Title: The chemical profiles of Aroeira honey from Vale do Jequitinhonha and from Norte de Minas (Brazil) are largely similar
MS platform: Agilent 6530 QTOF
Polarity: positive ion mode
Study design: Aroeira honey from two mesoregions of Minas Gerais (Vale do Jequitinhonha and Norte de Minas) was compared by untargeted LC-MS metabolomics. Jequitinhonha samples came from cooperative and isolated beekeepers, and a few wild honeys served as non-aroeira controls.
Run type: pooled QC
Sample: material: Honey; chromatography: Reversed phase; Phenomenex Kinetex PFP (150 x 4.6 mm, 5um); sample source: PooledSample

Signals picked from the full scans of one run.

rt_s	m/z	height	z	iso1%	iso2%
422	445.796	1.2e3	-	-	-
422	245.081	1.1e3	-	-	-
423	149.055	1.6e3	-	-	-
423	122.970	1.3e3	-	-	-
423	206.121	1.2e3	-	-	-
423	317.116	1.1e3	-	-	-
423	382.149	1.5e3	-	-	-
424	252.123	1.3e3	-	-	-
424	206.118	1.4e3	-	-	-
424	123.116	1.0e3	-	-	-
425	260.093	2.2e3	-	-	-
425	301.191	1.2e3	-	-	-
425	207.032	1.2e3	-	-	-
425	141.003	1.1e3	-	-	-
426	107.072	1.7e3	-	-	-
426	136.076	1.3e3	-	-	-
427	289.155	3.8e3	1	23	-
427	297.241	1.7e3	-	-	-
427	122.968	1.3e3	-	-	-
427	350.120	1.1e3	-	-	-
428	248.126	1.3e3	-	-	-
428	243.123	1.8e3	-	-	-
428	151.086	1.1e3	-	-	-
429	501.157	1.8e3	-	-	-
429	176.071	1.5e3	-	-	-
429	185.111	1.1e3	-	-	-
429	134.060	1.1e3	-	-	-
429	107.050	2.8e3	-	-	-
429	309.096	2.3e3	-	-	-
429	144.100	1.2e3	-	-	-
430	512.373	1.6e3	-	-	-
430	279.161	1.2e3	-	-	-
430	529.153	1.1e3	-	-	-
430	447.205	1.1e3	-	-	-
430	276.123	4.0e3	-	-	-
430	145.076	1.6e3	-	-	-
430	231.085	1.1e3	-	-	-
431	382.146	1.3e3	-	-	-
431	484.255	1.2e3	-	-	-
431	120.908	1.1e3	-	-	-
432	446.202	2.8e3	-	-	-
432	311.133	1.5e3	-	-	-
432	134.097	1.5e3	-	-	-
432	484.252	1.3e3	-	-	-
433	339.106	2.4e3	-	-	-
433	389.178	1.1e3	-	-	-
434	173.107	3.4e3	-	-	-
434	391.187	1.5e3	-	-	-
435	116.931	1.7e3	-	-	-
435	248.127	1.6e3	-	-	-
435	265.024	1.3e3	-	-	-
435	125.024	1.2e3	-	-	-
435	238.108	1.2e3	-	-	-
435	140.958	1.1e3	-	-	-
436	309.057	3.8e3	-	-	-
436	248.129	2.0e3	-	-	-
436	127.075	1.1e3	-	-	-
436	164.107	1.0e3	-	-	-
436	309.060	2.7e3	-	-	-
436	123.117	1.7e3	-	-	-
436	169.122	1.1e3	-	-	-
437	133.053	2.7e3	-	-	-
437	152.903	1.9e3	-	-	-
437	180.087	1.3e3	-	-	-
437	288.125	1.2e3	-	-	-
437	132.045	1.2e3	-	-	-
438	186.149	4.4e3	1	20	-
438	192.103	2.4e3	-	-	-
438	200.092	2.2e3	-	-	-
438	166.086	1.8e3	-	-	-
438	395.181	1.4e3	-	-	-
438	234.149	1.3e3	-	-	-
439	154.087	3.0e3	-	-	-
439	191.119	2.2e3	-	-	-
439	156.138	1.4e3	-	-	-
439	194.118	2.7e3	-	-	-
439	222.076	1.2e3	-	-	-
439	501.165	1.1e3	-	-	-
440	208.134	3.4e3	-	-	-
440	117.058	2.9e3	-	-	-
440	123.059	2.2e3	-	-	-
440	222.024	1.4e3	-	-	-
440	167.050	4.3e3	1	13	-
440	101.039	3.6e3	-	-	-
440	137.062	1.3e3	-	-	-
440	389.175	1.3e3	-	-	-
440	139.109	1.2e3	-	-	-
440	129.046	1.1e3	-	-	-
441	297.238	1.5e3	-	-	-
441	142.087	1.4e3	-	-	-
441	228.043	1.1e3	-	-	-
441	135.044	1.1e3	-	-	-
441	190.087	3.1e3	-	-	-
441	109.045	2.4e3	-	-	-
441	111.061	2.3e3	-	-	-
441	315.157	1.7e3	-	-	-
441	135.080	1.6e3	-	-	-
442	223.132	2.4e3	-	-	-
442	389.178	1.3e3	-	-	-
442	108.082	1.2e3	-	-	-
442	414.269	1.2e3	-	-	-
442	241.144	1.1e3	-	-	-
442	185.111	1.5e3	-	-	-
442	265.027	1.2e3	-	-	-
442	166.959	1.1e3	-	-	-
443	292.119	1.4e3	-	-	-
443	279.158	1.3e3	-	-	-
443	467.204	1.3e3	1	36	-
443	303.145	1.1e3	-	-	-
444	509.178	1.2e3	-	-	-
444	268.143	1.4e3	-	-	-
444	131.069	1.0e3	-	-	-
444	316.132	1.0e3	-	-	-
445	145.076	1.9e3	-	-	-
445	334.138	1.9e3	-	-	-
445	311.136	1.2e3	-	-	-
445	248.131	1.1e3	-	-	-
445	140.955	1.1e3	-	-	-
446	128.144	3.5e3	-	-	-
446	113.964	2.1e3	-	-	-
446	305.114	1.6e3	-	-	-
446	123.098	1.1e3	-	-	-
446	113.002	1.0e3	-	-	-
447	445.798	1.3e3	-	-	-
447	149.059	2.9e3	-	-	-
447	258.171	1.9e3	-	-	-
447	135.054	1.6e3	-	-	-
448	395.182	3.3e3	1	20	-
448	222.115	1.8e3	-	-	-
448	154.975	1.1e3	-	-	-
448	360.103	1.1e3	-	-	-
448	154.050	2.7e3	-	-	-
449	159.067	2.3e3	-	-	-
449	179.071	1.6e3	-	-	-
449	265.024	1.5e3	-	-	-
449	222.112	1.4e3	-	-	-
449	134.893	1.3e3	-	-	-
449	241.108	1.1e3	-	-	-
449	176.070	1.1e3	-	-	-
449	319.167	1.1e3	-	-	-
449	152.981	1.6e3	-	-	-
449	441.803	1.2e3	-	-	-
449	127.072	1.1e3	-	-	-
450	311.076	2.4e3	-	-	-
450	365.103	1.4e3	-	-	-
451	322.130	2.3e3	1	31	-
451	359.155	1.3e3	-	-	-
451	264.123	1.3e3	-	-	-
451	135.044	1.1e3	-	-	-
452	300.180	1.5e3	-	-	-
452	152.982	1.4e3	-	-	-
452	126.968	1.0e3	-	-	-
452	308.113	2.3e3	-	-	-
452	310.095	2.1e3	-	-	-
452	289.120	1.2e3	-	-	-
452	175.918	1.2e3	-	-	-
453	382.150	1.3e3	-	-	-
453	313.130	4.2e3	1	22	-
454	128.071	3.0e3	-	-	-
454	328.137	1.4e3	-	-	-
454	323.205	1.3e3	-	-	-
454	391.285	1.5e3	-	-	-
454	317.115	1.3e3	-	-	-
454	126.949	1.1e3	-	-	-
454	351.080	1.1e3	-	-	-
455	281.103	1.5e3	-	-	-
455	545.126	1.2e3	-	-	-
455	292.121	1.1e3	-	-	-
455	381.144	4.5e3	1	34	-
455	165.054	2.0e3	-	-	-
455	391.199	1.4e3	-	-	-
455	170.997	1.3e3	-	-	-
455	327.108	1.2e3	-	-	-
455	258.168	1.2e3	-	-	-
455	233.135	1.1e3	-	-	-
455	123.097	1.0e3	-	-	-
456	502.192	1.7e3	1	29	-
456	542.188	1.1e3	-	-	-
457	313.126	1.8e3	-	-	-
458	227.125	1.1e3	-	-	-
459	244.942	2.1e3	-	-	-
459	202.086	1.6e3	-	-	-
459	122.968	1.3e3	-	-	-
459	105.035	1.1e3	-	-	-
459	291.134	4.0e3	-	-	-
459	298.097	1.3e3	-	-	-
459	323.074	1.2e3	-	-	-
460	398.178	1.5e3	-	-	-
460	353.134	1.2e3	-	-	-
460	280.154	1.1e3	-	-	-
460	334.127	2.6e3	-	-	-
460	365.106	2.1e3	-	-	-
460	151.028	1.1e3	-	-	-
461	179.071	4.5e3	-	-	-
461	162.112	1.0e3	-	-	-
462	166.959	1.2e3	-	-	-
462	320.111	1.1e3	-	-	-
462	165.103	4.3e3	-	-	-
462	329.172	1.6e3	-	-	-
462	264.121	1.1e3	-	-	-
462	148.076	1.0e3	-	-	-
463	389.180	1.6e3	-	-	-
463	281.138	1.5e3	-	-	-
463	140.957	1.1e3	-	-	-
463	312.145	3.5e3	-	-	-
463	162.091	1.6e3	-	-	-
463	208.097	1.3e3	-	-	-
463	234.149	1.2e3	-	-	-
464	196.097	3.0e3	-	-	-
464	275.105	2.2e3	-	-	-
464	295.138	1.3e3	-	-	-
464	360.155	2.8e3	-	-	-
464	175.086	1.4e3	-	-	-
464	461.158	1.3e3	-	-	-
465	323.132	1.7e3	-	-	-
465	402.115	1.6e3	-	-	-
465	303.142	1.0e3	-	-	-
465	194.118	1.2e3	-	-	-
465	135.047	1.1e3	-	-	-
466	266.141	2.0e3	-	-	-
466	137.964	1.2e3	-	-	-
466	153.139	3.3e3	-	-	-
467	309.099	2.8e3	-	-	-
467	350.124	1.1e3	-	-	-
468	201.105	1.6e3	-	-	-
468	376.078	1.4e3	-	-	-
468	116.071	1.2e3	-	-	-
468	320.187	2.1e3	-	-	-
468	141.958	1.5e3	-	-	-
469	247.108	3.7e3	1	27	-
469	290.160	3.6e3	1	22	-
469	367.154	1.9e3	-	-	-
469	308.170	1.8e3	-	-	-
469	121.029	2.9e3	-	-	-
469	188.109	1.5e3	-	-	-
469	323.129	1.3e3	-	-	-
470	264.124	1.5e3	-	-	-
470	275.110	2.4e3	-	-	-
470	257.093	1.3e3	-	-	-
470	234.114	1.2e3	-	-	-
471	111.044	1.2e3	-	-	-
471	225.111	1.1e3	-	-	-
471	253.106	1.3e3	-	-	-
471	279.157	1.2e3	-	-	-
472	363.117	1.6e3	-	-	-
472	123.101	1.3e3	-	-	-
472	123.116	1.2e3	-	-	-
472	303.173	1.1e3	-	-	-
472	151.112	1.1e3	-	-	-
472	105.034	1.0e3	-	-	-
472	193.931	1.1e3	-	-	-
473	175.088	1.3e3	-	-	-
473	289.093	1.3e3	-	-	-
474	204.102	1.7e3	-	-	-
474	310.131	1.3e3	-	-	-
474	320.134	1.2e3	-	-	-
474	338.147	1.1e3	-	-	-
475	231.119	2.8e3	-	-	-
475	279.160	1.5e3	-	-	-
475	223.099	1.1e3	-	-	-
476	232.134	4.4e3	1	23	-
476	146.060	2.4e3	-	-	-
476	414.270	1.2e3	-	-	-
476	144.102	1.0e3	-	-	-
476	120.908	1.3e3	-	-	-
477	241.944	2.5e3	-	-	-
477	123.045	1.2e3	-	-	-
477	234.148	1.2e3	-	-	-
477	319.130	3.8e3	-	-	-
477	479.170	2.0e3	-	-	-
477	245.092	1.2e3	-	-	-
478	289.118	3.1e3	-	-	-
478	371.169	2.9e3	-	-	-
478	218.080	2.2e3	-	-	-
478	331.131	1.0e3	-	-	-
478	120.057	4.1e3	-	-	-
478	349.140	4.1e3	-	-	-
478	387.163	2.8e3	1	23	-
478	119.048	2.2e3	-	-	-
478	117.058	2.0e3	-	-	-
478	391.207	1.9e3	-	-	-
478	147.045	1.6e3	-	-	-
478	429.137	1.2e3	-	-	-
478	280.049	1.1e3	-	-	-
478	236.129	1.0e3	-	-	-
479	108.057	4.6e3	-	-	-
479	107.049	3.8e3	-	-	-
479	360.106	3.8e3	-	-	-
479	501.159	3.7e3	-	-	-
479	234.045	3.2e3	1	23	-
479	197.099	2.7e3	-	-	-
479	149.061	2.2e3	-	-	-
479	108.081	1.3e3	-	-	-
479	332.022	1.2e3	-	-	-
479	316.173	1.1e3	-	-	-
479	367.149	3.8e3	-	-	-
479	323.160	3.7e3	-	-	-
479	359.123	1.9e3	-	-	-
479	149.082	1.3e3	-	-	-
479	152.078	1.3e3	-	-	-
480	231.121	2.3e3	-	-	-
480	305.151	2.2e3	-	-	-
480	144.080	1.4e3	-	-	-
480	485.126	1.4e3	-	-	-
480	296.152	1.8e3	-	-	-
480	160.112	1.5e3	-	-	-
480	449.191	1.2e3	-	-	-
480	185.108	1.1e3	-	-	-
481	129.103	1.6e3	-	-	-
481	499.191	1.1e3	-	-	-
481	254.094	4.2e3	1	21	-
481	378.120	2.2e3	1	35	-
481	287.110	1.2e3	-	-	-
482	228.107	1.6e3	-	-	-
482	124.963	1.2e3	-	-	-
482	545.128	1.1e3	-	-	-
482	441.802	1.1e3	-	-	-
482	310.129	2.4e3	-	-	-
482	445.797	1.9e3	-	-	-
482	391.285	1.7e3	-	-	-
482	228.103	1.5e3	-	-	-
482	591.122	1.2e3	-	-	-
482	244.100	1.1e3	-	-	-
483	309.098	3.8e3	-	-	-
483	110.975	2.4e3	-	-	-
483	265.024	1.2e3	-	-	-
483	273.100	1.1e3	-	-	-
483	387.118	1.0e3	-	-	-
483	258.076	2.7e3	-	-	-
483	315.157	2.0e3	-	-	-
483	165.055	1.7e3	-	-	-
483	281.105	1.4e3	-	-	-
484	529.204	4.0e3	-	-	-
484	302.195	1.3e3	-	-	-
484	314.161	1.5e3	-	-	-
484	469.131	1.4e3	-	-	-
484	414.272	1.3e3	-	-	-
485	207.030	1.4e3	-	-	-
485	109.028	1.3e3	-	-	-
485	208.098	1.1e3	-	-	-
485	338.144	1.5e3	-	-	-
485	351.080	1.5e3	-	-	-
485	368.105	1.5e3	1	38	-
485	111.044	1.2e3	-	-	-
485	125.072	1.1e3	-	-	-
486	295.120	1.9e3	-	-	-
486	143.034	1.1e3	-	-	-
486	178.086	2.9e3	-	-	-
486	234.149	1.0e3	-	-	-
487	238.108	1.6e3	-	-	-
487	246.105	1.1e3	-	-	-
487	131.930	4.0e3	-	-	-
487	227.126	2.5e3	-	-	-
487	104.050	1.3e3	-	-	-
487	133.066	1.1e3	-	-	-
487	123.097	1.1e3	-	-	-
487	126.969	1.1e3	-	-	-
488	128.071	1.3e3	-	-	-
488	242.092	4.0e3	-	-	-
488	127.039	2.3e3	-	-	-
488	223.060	1.7e3	-	-	-
489	161.064	1.4e3	-	-	-
489	216.979	1.1e3	-	-	-
489	431.182	1.6e3	-	-	-
489	365.111	1.3e3	-	-	-
489	350.123	1.1e3	-	-	-
489	273.125	1.1e3	-	-	-
489	122.058	1.1e3	-	-	-
490	320.187	3.4e3	-	-	-
490	257.094	2.7e3	-	-	-
490	204.064	1.5e3	-	-	-
490	265.025	1.4e3	-	-	-
490	135.080	4.7e3	-	-	-
490	266.140	3.1e3	-	-	-
490	356.134	1.5e3	-	-	-
491	327.135	4.4e3	1	35	-
491	266.138	2.5e3	-	-	-
491	323.110	1.3e3	-	-	-
491	105.034	1.2e3	-	-	-
491	231.116	1.2e3	-	-	-
491	109.066	1.2e3	-	-	-
491	152.981	1.1e3	-	-	-
492	138.964	1.2e3	-	-	-
492	565.271	1.1e3	-	-	-
493	139.112	1.3e3	-	-	-
493	223.098	1.2e3	-	-	-
493	380.136	1.1e3	-	-	-
493	371.168	4.6e3	1	25	-
493	451.171	2.2e3	-	-	-
493	121.101	1.5e3	-	-	-
493	151.111	1.1e3	-	-	-
494	148.076	2.1e3	-	-	-
494	347.123	1.8e3	-	-	-
494	227.126	1.6e3	-	-	-
494	167.107	1.7e3	-	-	-
494	315.158	1.3e3	-	-	-
494	441.804	1.2e3	-	-	-
495	334.106	1.2e3	-	-	-
495	225.110	3.7e3	-	-	-
495	411.113	1.2e3	-	-	-
